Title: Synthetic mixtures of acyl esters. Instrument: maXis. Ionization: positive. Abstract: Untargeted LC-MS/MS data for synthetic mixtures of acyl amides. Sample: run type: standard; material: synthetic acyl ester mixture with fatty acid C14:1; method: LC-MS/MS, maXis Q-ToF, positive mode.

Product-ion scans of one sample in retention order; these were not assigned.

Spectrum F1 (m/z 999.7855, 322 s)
(355.263, 100)
(356.267, 26)
(373.274, 13)
(337.253, 4)
(374.278, 4)
(357.270, 4)
(245.153, 3)
(581.457, 2)
(319.241, 2)
(247.169, 1)
(213.163, 1)
(259.169, 1)

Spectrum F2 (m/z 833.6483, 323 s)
(451.339, 100)
(452.343, 29)
(437.323, 12)
(405.299, 6)
(453.344, 6)
(418.329, 5)
(477.321, 4)
(449.324, 4)
(438.326, 4)
(478.321, 3)
(450.326, 2)
(197.115, 2)
(419.322, 2)
(479.339, 1)

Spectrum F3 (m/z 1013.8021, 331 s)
(355.263, 100)
(356.266, 28)
(373.274, 16)
(621.449, 7)
(374.277, 4)
(337.253, 4)
(357.269, 3)
(153.127, 3)
(319.243, 3)
(245.151, 3)
(622.451, 2)
(171.138, 2)
(227.200, 2)
(581.459, 2)

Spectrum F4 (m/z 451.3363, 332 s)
(451.340, 100)
(251.161, 12)
(237.146, 9)
(449.321, 9)
(226.180, 4)
(183.101, 3)
(249.181, 3)
(153.126, 3)
(265.178, 2)
(209.084, 2)
(147.117, 2)
(252.161, 2)

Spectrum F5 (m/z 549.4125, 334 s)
(549.413, 100)
(323.219, 20)
(507.368, 7)
(324.221, 4)
(508.368, 2)
(305.205, 2)
(547.389, 2)
(281.172, 1)
(381.264, 1)
(237.145, 1)
(491.371, 1)
(509.368, 1)
(475.342, 1)
(325.225, 1)

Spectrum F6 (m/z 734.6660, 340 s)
(338.341, 100)
(321.314, 22)
(339.346, 21)
(153.126, 15)
(451.342, 12)
(281.175, 9)
(195.175, 9)
(167.145, 9)
(198.182, 8)
(393.293, 8)
(732.469, 8)
(303.295, 8)
(697.504, 7)
(397.311, 7)

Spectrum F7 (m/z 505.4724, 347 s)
(280.262, 100)
(297.290, 78)
(253.141, 49)
(281.265, 21)
(298.295, 16)
(503.370, 11)
(503.454, 9)
(505.473, 9)
(435.304, 7)
(223.170, 7)
(225.145, 6)
(149.135, 6)
(465.316, 6)
(278.213, 6)

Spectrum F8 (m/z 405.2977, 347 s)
(405.298, 100)
(179.105, 7)
(403.317, 5)

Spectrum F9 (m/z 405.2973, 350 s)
(405.296, 100)
(277.139, 4)

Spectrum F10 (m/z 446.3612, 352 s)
(446.361, 100)
(443.335, 20)
(444.340, 17)
(198.182, 14)
(163.147, 10)
(149.132, 6)
(220.161, 5)
(165.089, 5)
(181.158, 5)
(223.134, 4)
(195.176, 4)
(171.142, 4)
(154.128, 4)
(167.146, 4)

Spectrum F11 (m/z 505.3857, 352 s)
(505.386, 100)
(503.368, 36)
(236.047, 23)
(321.240, 13)
(503.454, 10)
(238.044, 10)
(181.084, 9)
(277.179, 5)
(153.125, 4)
(251.160, 4)
(195.099, 4)
(502.439, 4)
(294.163, 4)
(502.373, 4)

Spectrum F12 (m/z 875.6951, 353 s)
(465.355, 100)
(466.358, 26)
(491.333, 11)
(467.360, 5)
(492.338, 4)
(237.147, 3)
(355.263, 2)
(433.328, 2)
(463.340, 2)
(493.347, 1)
(463.398, 1)
(467.273, 1)

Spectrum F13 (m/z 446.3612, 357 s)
(446.361, 100)
(220.167, 18)
(198.185, 13)
(443.336, 9)
(153.126, 6)
(221.169, 6)
(444.336, 5)
(149.132, 5)
(157.121, 3)
(163.147, 3)
(195.175, 3)
(167.143, 3)
(177.163, 3)
(199.189, 3)

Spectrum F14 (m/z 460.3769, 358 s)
(460.379, 100)
(212.203, 14)
(237.145, 13)
(458.356, 11)
(457.354, 10)
(234.184, 8)
(269.142, 4)
(359.028, 4)
(209.117, 3)
(149.133, 3)

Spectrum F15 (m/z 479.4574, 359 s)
(240.232, 100)
(271.275, 48)
(280.264, 44)
(241.235, 18)
(254.248, 14)
(266.248, 13)
(297.291, 10)
(272.278, 9)
(281.267, 9)
(253.264, 7)
(479.456, 5)
(279.279, 4)
(267.254, 2)
(255.253, 2)

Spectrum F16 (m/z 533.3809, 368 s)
(533.381, 100)
(294.279, 58)
(311.306, 56)
(531.398, 40)
(391.282, 18)
(307.187, 15)
(295.283, 13)
(312.311, 12)
(305.205, 10)
(223.169, 10)
(263.161, 9)
(363.249, 8)
(155.108, 7)
(392.290, 4)

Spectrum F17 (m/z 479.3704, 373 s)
(479.370, 100)
(251.162, 39)
(252.165, 6)
(149.134, 5)
(207.171, 5)
(252.231, 4)
(477.355, 3)
(211.132, 3)
(240.231, 3)
(165.057, 3)
(443.386, 3)
(193.085, 3)
(253.179, 2)
(225.145, 2)

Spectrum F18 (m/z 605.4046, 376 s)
(605.404, 100)
(265.140, 37)
(379.210, 29)
(477.319, 23)
(269.135, 15)
(363.252, 13)
(251.125, 10)
(380.216, 8)
(478.326, 5)
(266.146, 5)
(602.485, 5)
(267.155, 4)
(381.220, 4)
(364.253, 4)

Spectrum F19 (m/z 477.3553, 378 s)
(474.391, 100)
(475.395, 67)
(226.218, 30)
(248.199, 25)
(254.247, 21)
(252.234, 18)
(251.164, 11)
(240.232, 10)
(227.219, 10)
(249.201, 9)
(272.259, 7)
(211.130, 4)
(184.170, 4)
(149.134, 4)

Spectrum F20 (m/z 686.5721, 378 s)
(424.359, 100)
(683.505, 59)
(425.364, 35)
(684.512, 33)
(170.154, 25)
(442.370, 23)
(397.310, 20)
(337.254, 13)
(443.377, 10)
(355.261, 9)
(426.367, 8)
(461.370, 7)
(369.288, 6)
(683.434, 5)

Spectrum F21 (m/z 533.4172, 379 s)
(533.417, 100)
(531.394, 94)
(305.209, 33)
(493.348, 12)
(195.100, 7)
(306.216, 6)
(263.165, 5)
(307.216, 4)
(163.149, 4)
(189.166, 3)
(211.133, 3)
(177.160, 3)
(237.216, 3)
(171.138, 3)

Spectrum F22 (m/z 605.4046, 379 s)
(605.403, 100)
(265.140, 34)
(379.209, 32)
(477.318, 19)
(363.251, 11)
(251.125, 11)
(602.483, 7)
(380.211, 6)
(478.319, 6)
(321.238, 3)
(603.466, 3)
(237.145, 3)
(266.142, 3)
(364.251, 3)

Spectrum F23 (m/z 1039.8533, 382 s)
(357.278, 100)
(195.174, 42)
(358.281, 27)
(213.185, 26)
(209.190, 25)
(227.201, 20)
(177.164, 15)
(191.178, 11)
(439.380, 7)
(339.271, 6)
(196.178, 6)
(228.204, 5)
(275.201, 5)
(214.188, 4)

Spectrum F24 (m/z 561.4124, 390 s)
(561.410, 100)
(559.434, 58)
(335.219, 10)
(405.302, 8)
(517.388, 7)
(391.283, 6)
(419.318, 5)
(207.177, 4)
(187.149, 4)
(447.379, 4)
(177.163, 4)
(266.217, 3)
(149.131, 3)
(223.168, 3)

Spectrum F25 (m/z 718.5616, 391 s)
(397.310, 100)
(398.314, 30)
(355.264, 25)
(337.252, 17)
(245.153, 11)
(415.321, 10)
(356.267, 7)
(399.316, 5)
(159.117, 4)
(338.257, 4)
(319.243, 4)
(213.165, 4)
(416.322, 3)
(241.195, 3)

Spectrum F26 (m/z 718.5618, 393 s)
(397.310, 100)
(398.313, 28)
(355.263, 25)
(337.252, 21)
(245.153, 11)
(415.322, 10)
(356.266, 7)
(319.243, 7)
(213.162, 5)
(338.256, 5)
(399.317, 4)
(159.116, 4)
(416.324, 4)
(241.195, 3)

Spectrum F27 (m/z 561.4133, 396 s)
(559.434, 100)
(561.412, 82)
(517.387, 11)
(363.249, 9)
(335.220, 8)
(419.314, 5)
(447.345, 5)
(518.390, 4)
(189.165, 4)
(187.149, 4)
(163.149, 3)
(515.407, 3)
(223.169, 3)
(205.160, 3)

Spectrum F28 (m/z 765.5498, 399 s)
(765.550, 100)
(762.546, 1)
(763.539, 1)
(253.218, 1)
(341.158, 1)
(339.138, 1)
(339.173, 1)
(254.220, 1)
(209.079, 1)

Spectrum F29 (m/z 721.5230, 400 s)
(721.522, 100)
(719.473, 1)

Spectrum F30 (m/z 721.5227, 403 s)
(721.522, 100)
(719.470, 3)
(477.321, 1)
(379.209, 1)
